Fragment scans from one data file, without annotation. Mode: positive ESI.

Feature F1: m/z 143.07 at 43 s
productMz: [83.05, 97.06, 111.04, 115.07, 143.07]
I: [151, 35, 999, 29, 838]

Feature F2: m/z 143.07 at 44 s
productMz: [83.05, 97.06, 111.04, 111.09, 115.07, 143.07]
I: [184, 36, 999, 16, 28, 100]

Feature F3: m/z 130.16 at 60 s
productMz: [52.03, 52.04, 52.06, 52.07, 52.08, 52.98, 57.07, 59.41, 67.06, 70.05, 71.08, 79.80, 84.77, 96.57, 101.95, 102.01, 102.07, 106.50, 119.23, 120.02, 127.42, 128.11, 130.16]
I: [62, 96, 97, 135, 83, 57, 66, 53, 58, 124, 154, 74, 52, 59, 67, 122, 132, 45, 89, 44, 65, 45, 999]

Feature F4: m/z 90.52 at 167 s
productMz: [51.28, 51.97, 52.00, 52.03, 52.06, 52.07, 52.98, 56.94, 67.05, 67.08, 70.06, 70.83, 70.88, 74.28, 79.83, 84.77, 85.73, 85.76, 88.00, 90.51]
I: [305, 334, 291, 433, 346, 550, 329, 246, 415, 274, 487, 305, 327, 267, 341, 380, 909, 371, 256, 999]

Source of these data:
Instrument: LTQ Orbitrap Discovery (Thermo Scientific)
Study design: Reference compound standards were analysed by LC-MS or flow injection in positive ion mode to build a library for annotating the human adult urinary metabolome.
Sample: run type: standard; material: standard: mono-Methyl-adipate
Project: MetaboLights MTBLS20 - GNPS Annotation of the human adult urinary metabolome and metabolite identification using ultra high performance liquid chromatography coupled to a LTQ-Orbitrap mass spectrometer
